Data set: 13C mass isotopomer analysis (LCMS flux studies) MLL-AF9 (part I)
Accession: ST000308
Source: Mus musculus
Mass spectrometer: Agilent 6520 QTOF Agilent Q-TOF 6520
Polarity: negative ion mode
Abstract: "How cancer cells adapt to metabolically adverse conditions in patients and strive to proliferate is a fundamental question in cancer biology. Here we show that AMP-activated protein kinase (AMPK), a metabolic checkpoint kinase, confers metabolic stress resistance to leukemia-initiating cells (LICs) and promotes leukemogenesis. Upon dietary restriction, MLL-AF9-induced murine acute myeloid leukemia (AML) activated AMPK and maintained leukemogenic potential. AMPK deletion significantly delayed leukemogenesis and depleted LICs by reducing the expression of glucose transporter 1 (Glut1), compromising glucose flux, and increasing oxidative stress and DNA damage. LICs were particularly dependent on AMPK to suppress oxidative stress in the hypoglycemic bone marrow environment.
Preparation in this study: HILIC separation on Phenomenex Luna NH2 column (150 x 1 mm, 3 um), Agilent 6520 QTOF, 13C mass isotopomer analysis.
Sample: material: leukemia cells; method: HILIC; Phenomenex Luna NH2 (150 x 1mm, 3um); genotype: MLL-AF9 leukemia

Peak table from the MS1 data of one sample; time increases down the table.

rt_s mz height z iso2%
973 272.087 5.7e3 1 -
973 304.060 2.4e3 - -
974 232.922 5.3e3 - -
974 554.121 1.8e3 - -
974 821.376 1.5e3 - -
974 618.244 1.2e3 - -
975 1157.479 3.4e3 - -
975 578.236 2.5e3 2 -
975 421.102 2.4e3 - -
975 261.065 2.2e3 - -
976 324.943 1.8e3 - -
976 456.163 1.3e3 - -
977 168.989 3.2e3 - -
977 157.122 1.8e3 - -
977 311.168 1.3e3 - -
978 263.003 5.1e3 - -
979 141.016 1.5e3 - -
979 446.008 1.5e3 - -
980 376.841 2.5e3 - -
980 237.902 1.7e3 - -
980 452.820 1.6e3 - -
980 435.813 1.5e3 - -
981 235.912 3.4e3 - -
981 372.855 3.2e3 - -
981 338.886 3.2e3 1 44
981 298.868 2.0e3 - -
981 354.849 1.4e3 - -
981 386.901 1.3e3 - -
981 278.862 1.3e3 - -
982 394.846 5.9e3 - -
982 512.788 1.4e3 1 -
983 330.901 5.7e3 - -
983 198.917 5.1e3 - -
983 392.858 4.2e3 1 -
983 390.864 3.1e3 - -
983 316.878 2.9e3 - -
983 454.815 2.8e3 1 14
983 315.881 2.8e3 - -
983 336.886 2.6e3 1 -
983 326.935 1.6e3 - -
983 278.920 1.6e3 - -
983 412.873 1.3e3 - -
983 255.912 1.3e3 - -
984 356.838 5.6e3 - -
984 436.807 4.1e3 - -
984 390.868 3.2e3 - -
984 514.780 2.2e3 - -
984 450.834 2.0e3 - -
984 158.927 1.8e3 - -
984 274.875 1.7e3 - -
984 238.901 1.6e3 - -
984 494.782 1.3e3 - -
984 295.879 1.3e3 - -
985 96.969 5.4e3 - -
985 78.959 2.0e3 - -
985 178.884 1.8e3 - -
985 297.869 1.7e3 - -
985 196.899 1.4e3 - -
985 408.877 1.4e3 - -
986 176.896 1.6e3 - -
987 135.893 2.7e3 - -
987 352.858 2.1e3 - -
988 194.904 4.8e3 1 -
988 132.896 1.4e3 - -
990 154.937 4.4e3 - -
990 255.231 2.5e3 - -
990 825.744 1.4e3 - -
991 826.404 3.1e3 - -
991 825.905 2.7e3 3 -
991 832.068 1.8e3 3 -
991 999.278 1.6e3 - -
991 291.029 1.6e3 - -
991 999.477 1.6e3 - -
991 831.903 1.3e3 3 -
992 232.917 5.8e3 1 -
992 992.086 5.6e3 - -
992 991.088 2.9e3 - -
992 995.880 1.7e3 - -
992 995.682 1.3e3 1 -
993 999.073 1.6e3 - -
994 996.279 1.3e3 - -
994 344.109 1.2e3 - -
996 276.928 1.9e3 - -
996 291.080 1.6e3 - -
996 112.039 1.6e3 - -
996 272.088 1.5e3 - -
997 234.005 2.2e3 - -
998 243.061 3.6e3 - -
998 318.094 2.2e3 1 -
998 374.152 2.1e3 - -
999 360.140 4.8e3 - -
999 346.119 2.8e3 - -
999 170.897 1.7e3 - -
999 146.044 1.4e3 - -
1000 154.942 4.8e3 - -
1000 336.894 1.8e3 - -
1000 361.135 1.7e3 - -
1001 136.932 2.0e3 - -
1002 132.029 3.2e3 - -
1002 113.034 2.9e3 - -
